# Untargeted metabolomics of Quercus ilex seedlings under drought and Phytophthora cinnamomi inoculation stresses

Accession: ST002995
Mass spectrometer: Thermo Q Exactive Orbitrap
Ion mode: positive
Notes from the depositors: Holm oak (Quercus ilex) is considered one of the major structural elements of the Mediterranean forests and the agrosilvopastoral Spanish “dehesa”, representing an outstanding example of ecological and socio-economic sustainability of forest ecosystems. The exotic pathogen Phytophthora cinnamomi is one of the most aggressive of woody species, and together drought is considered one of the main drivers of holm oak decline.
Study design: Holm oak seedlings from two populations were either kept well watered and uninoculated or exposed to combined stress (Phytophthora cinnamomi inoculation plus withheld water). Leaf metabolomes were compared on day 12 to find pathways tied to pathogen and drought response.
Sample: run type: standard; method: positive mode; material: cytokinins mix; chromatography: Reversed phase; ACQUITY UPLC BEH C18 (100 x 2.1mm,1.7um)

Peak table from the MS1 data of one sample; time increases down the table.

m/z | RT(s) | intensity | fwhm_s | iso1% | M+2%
97.0283 | 2 | 7.1e5 | 244 | - | -
100.9882 | 2 | 4.3e5 | 25 | - | -
107.0490 | 4 | 2.1e5 | 22 | - | -
216.9954 | 4 | 1.0e5 | 4 | - | -
146.9611 | 5 | 2.9e5 | 26 | - | -
181.1220 | 7 | 8.2e4 | 13 | - | -
238.9790 | 8 | 4.1e5 | 22 | - | -
164.9721 | 8 | 1.4e5 | 10 | - | -
379.8753 | 8 | 9.6e4 | 15 | - | -
116.0105 | 9 | 3.6e5 | 22 | - | -
112.9996 | 9 | 2.3e5 | 22 | - | -
197.1171 | 9 | 9.3e4 | 13 | - | -
119.0894 | 10 | 3.7e5 | 25 | - | -
148.0966 | 10 | 1.1e5 | 4 | - | -
218.9196 | 11 | 9.9e4 | 9 | - | -
103.0751 | 11 | 8.6e4 | 13 | - | -
271.9088 | 11 | 8.2e4 | 6 | - | -
83.0490 | 12 | 2.9e5 | 373 | - | -
162.9912 | 13 | 4.2e5 | 19 | - | -
207.0860 | 14 | 2.6e5 | 22 | - | -
201.0234 | 14 | 2.1e5 | 21 | - | -
143.1429 | 14 | 7.4e4 | 10 | - | -
148.9755 | 15 | 5.4e5 | 21 | - | -
114.0548 | 15 | 7.9e4 | 7 | - | -
107.0281 | 15 | 7.3e4 | 7 | - | -
187.1326 | 15 | 7.2e4 | 9 | - | -
130.9647 | 16 | 4.7e5 | 5 | - | -
100.0755 | 16 | 1.0e5 | 7 | - | -
148.0967 | 16 | 1.0e5 | 7 | - | -
76.0392 | 16 | 9.6e4 | 12 | - | -
430.8613 | 16 | 9.5e4 | 13 | - | -
188.0076 | 16 | 9.1e4 | 7 | - | -
132.1017 | 16 | 8.9e4 | 7 | - | -
134.0352 | 17 | 9.2e4 | 15 | - | -
98.9875 | 17 | 2.6e5 | 10 | - | -
427.4325 | 17 | 8.3e4 | 8 | - | -
149.0594 | 17 | 7.7e4 | 8 | - | -
129.0521 | 18 | 1.1e5 | 21 | - | -
173.1170 | 18 | 8.9e4 | 8 | - | -
98.5209 | 20 | 1.9e5 | 7 | - | -
171.0286 | 20 | 1.8e5 | 8 | - | -
163.9650 | 22 | 1.3e6 | 25 | - | -
130.9873 | 22 | 1.0e6 | 25 | - | -
177.9804 | 22 | 1.0e6 | 24 | - | -
117.9795 | 22 | 8.9e5 | 25 | - | -
243.9430 | 22 | 8.5e5 | 6 | - | -
129.9795 | 22 | 8.0e5 | 24 | - | -
118.9672 | 22 | 7.7e5 | 25 | - | -
145.9663 | 22 | 6.6e5 | 5 | - | -
168.9825 | 22 | 6.0e5 | 3 | - | -
159.9819 | 22 | 5.8e5 | 4 | - | -
139.9877 | 22 | 4.3e5 | 7 | - | -
132.9827 | 22 | 3.9e5 | 24 | - | -
216.9192 | 22 | 3.7e5 | 3 | - | -
198.9087 | 22 | 3.6e5 | 3 | - | -
119.9750 | 22 | 3.5e5 | 25 | - | -
193.9299 | 22 | 2.9e5 | 3 | - | -
227.9560 | 22 | 1.8e5 | 22 | - | -
102.9474 | 22 | 1.5e5 | 22 | - | -
205.9874 | 22 | 1.3e6 | 5 | - | -
90.9475 | 22 | 1.1e6 | 26 | - | -
214.9878 | 22 | 1.1e6 | 5 | - | -
256.9399 | 22 | 1.0e6 | 3 | - | -
268.9666 | 22 | 8.4e5 | 5 | - | -
155.9744 | 22 | 7.2e5 | 4 | - | -
146.9741 | 22 | 6.9e5 | 3 | - | -
173.9612 | 22 | 6.2e5 | 5 | - | -
151.0061 | 22 | 5.7e5 | 3 | - | -
108.9581 | 22 | 4.9e5 | 26 | - | -
98.9611 | 22 | 3.8e5 | 25 | - | -
192.9718 | 22 | 3.6e5 | 4 | - | -
137.9640 | 22 | 2.6e5 | 2 | - | -
185.9886 | 22 | 2.1e5 | 23 | - | -
176.9732 | 23 | 1.3e6 | 3 | - | -
170.9899 | 23 | 1.2e6 | 4 | - | -
78.9968 | 23 | 1.1e6 | 2 | - | -
230.9351 | 23 | 2.8e5 | 6 | - | -
97.9707 | 24 | 1.4e6 | 4 | - | -
164.9842 | 24 | 1.3e6 | 6 | - | -
144.9807 | 24 | 1.2e6 | 3 | - | -
173.9846 | 24 | 1.2e6 | 5 | - | -
177.0068 | 24 | 1.1e6 | 3 | - | -
136.9308 | 24 | 9.8e5 | 4 | - | -
216.9954 | 24 | 9.5e5 | 4 | - | -
102.1275 | 24 | 9.1e5 | 29 | - | -
218.9575 | 24 | 9.0e5 | 4 | - | -
131.9612 | 24 | 6.9e5 | 5 | - | -
169.0448 | 24 | 6.6e5 | 2 | - | -
136.9530 | 24 | 6.4e5 | 6 | - | -
202.9800 | 24 | 5.8e5 | 3 | - | -
149.9716 | 24 | 5.1e5 | 5 | - | -
88.9660 | 24 | 4.9e5 | 4 | - | -
149.9528 | 24 | 4.4e5 | 5 | - | -
174.9747 | 24 | 3.6e5 | 4 | - | -
111.9681 | 24 | 3.4e5 | 3 | - | -
117.9455 | 24 | 2.7e5 | 5 | - | -
190.9959 | 24 | 1.3e6 | 4 | - | -
266.9339 | 24 | 5.3e5 | 4 | - | -
222.9290 | 24 | 4.5e5 | 3 | - | -
151.9494 | 24 | 2.8e5 | 5 | - | -
139.9765 | 24 | 2.4e5 | 30 | - | -
217.0680 | 26 | 9.1e5 | 3 | - | -
215.0523 | 26 | 7.8e5 | 3 | - | -
219.0267 | 26 | 7.3e5 | 4 | - | -
173.0781 | 26 | 7.0e5 | 4 | - | -
227.9547 | 26 | 6.5e5 | 2 | - | -
236.0712 | 26 | 6.1e5 | 5 | - | -
217.1042 | 26 | 3.9e5 | 9 | - | -
167.0311 | 26 | 3.9e5 | 3 | - | -
157.0832 | 26 | 3.9e5 | 3 | - | -
229.0679 | 26 | 2.5e5 | 3 | - | -
413.2657 | 26 | 1.9e5 | 3 | - | -
171.0257 | 27 | 2.1e5 | 4 | - | -
308.9213 | 28 | 1.3e6 | 2 | - | -
245.9486 | 28 | 1.3e6 | 5 | - | -
274.9315 | 28 | 1.2e6 | 2 | - | -
329.9428 | 28 | 8.1e5 | 2 | - | -
248.9670 | 28 | 8.0e5 | 4 | - | -
322.9370 | 28 | 5.5e5 | 2 | - | -
203.0036 | 28 | 5.3e5 | 2 | - | -
236.9901 | 28 | 5.2e5 | 3 | - | -
213.9224 | 28 | 5.2e5 | 3 | - | -
280.9933 | 28 | 4.3e5 | 3 | - | -
291.9361 | 28 | 3.7e5 | 3 | - | -
80.0493 | 29 | 1.3e6 | 3 | - | -
213.9588 | 29 | 9.4e5 | 4 | - | -
259.9643 | 29 | 8.6e5 | 4 | - | -
231.9694 | 29 | 7.2e5 | 3 | - | -
245.9851 | 29 | 4.3e5 | 5 | - | -
222.9745 | 29 | 3.9e5 | 3 | - | -
199.9432 | 29 | 3.9e5 | 3 | - | -
217.9537 | 29 | 3.6e5 | 3 | - | -
293.8888 | 29 | 3.1e5 | 4 | - | -
209.9274 | 29 | 3.1e5 | 3 | - | -
236.9382 | 29 | 3.1e5 | 3 | - | -
279.9096 | 29 | 2.5e5 | 4 | - | -
325.9150 | 29 | 1.8e5 | 6 | - | -
116.0705 | 29 | 9.1e5 | 3 | - | -
154.0442 | 29 | 6.8e5 | 4 | - | -
100.9883 | 29 | 5.1e5 | 161 | - | -
123.0803 | 29 | 4.9e5 | 3 | - | -
222.1123 | 29 | 4.5e5 | 5 | - | -
130.9648 | 29 | 3.9e5 | 6 | - | -
158.1538 | 29 | 3.6e5 | 4 | - | -
130.0861 | 29 | 3.3e5 | 4 | - | -
94.0650 | 29 | 1.9e5 | 50 | - | -
135.0803 | 29 | 1.8e5 | 432 | - | -
110.0599 | 29 | 1.8e5 | 473 | - | -
132.1018 | 29 | 1.3e5 | 5 | - | -
137.0959 | 29 | 1.3e5 | 44 | - | -
76.0392 | 29 | 8.5e4 | 6 | - | -
164.9842 | 30 | 1.4e6 | 7 | - | -
205.0030 | 30 | 1.1e6 | 8 | - | -
145.9897 | 30 | 8.2e5 | 7 | - | -
210.1123 | 30 | 7.1e5 | 3 | - | -
119.9867 | 30 | 7.0e5 | 7 | - | -
192.1380 | 30 | 6.5e5 | 4 | - | -
267.1701 | 30 | 3.9e5 | 3 | - | -
208.1330 | 30 | 3.2e5 | 3 | - | -
160.0054 | 30 | 2.7e5 | 6 | - | -
86.9525 | 30 | 2.7e5 | 8 | - | -
240.1802 | 30 | 2.6e5 | 5 | - | -
122.0963 | 30 | 2.6e5 | 3 | - | -
79.0211 | 30 | 2.4e5 | 17 | - | -
72.9369 | 30 | 2.2e5 | 5 | - | -
142.9910 | 30 | 1.9e5 | 9 | - | -
130.0497 | 30 | 1.8e5 | 36 | - | -
223.9975 | 30 | 1.4e5 | 6 | - | -
88.9682 | 30 | 1.4e5 | 8 | - | -
186.0117 | 30 | 1.4e5 | 7 | - | -
311.9359 | 30 | 1.2e5 | 7 | - | -
191.0237 | 30 | 1.1e5 | 7 | - | -
239.1486 | 30 | 1.1e5 | 83 | - | -
93.0545 | 30 | 1.1e5 | 22 | - | -
225.1482 | 30 | 1.0e5 | 14 | - | -
100.0755 | 30 | 9.8e4 | 13 | - | -
130.9874 | 31 | 1.2e6 | 7 | - | -
125.9861 | 31 | 8.0e5 | 5 | - | -
162.9914 | 31 | 6.1e5 | 5 | - | -
151.0050 | 31 | 5.6e5 | 5 | - | -
137.0456 | 31 | 4.9e5 | 5 | - | -
132.9828 | 31 | 4.4e5 | 7 | - | -
182.0234 | 31 | 2.3e5 | 7 | - | -
141.9832 | 31 | 1.3e5 | 4 | - | -
72.0806 | 31 | 1.2e5 | 12 | - | -
174.9754 | 31 | 1.1e5 | 3 | - | -
231.0110 | 31 | 1.1e5 | 5 | - | -
173.9612 | 31 | 1.1e5 | 6 | - | -
168.9797 | 31 | 1.0e5 | 3 | - | -
129.9796 | 32 | 8.4e5 | 7 | - | -
127.0750 | 32 | 1.7e5 | 11 | - | -
236.9565 | 32 | 1.6e5 | 6 | - | -
185.9887 | 32 | 1.6e5 | 7 | - | -
179.9778 | 32 | 1.5e5 | 5 | - | -
188.9783 | 32 | 1.5e5 | 7 | - | -
89.1071 | 32 | 1.3e5 | 11 | - | -
181.0326 | 32 | 1.3e5 | 7 | - | -
180.0336 | 32 | 1.3e5 | 7 | - | -
167.0492 | 32 | 1.2e5 | 3 | - | -
200.9833 | 33 | 3.4e5 | 6 | - | -
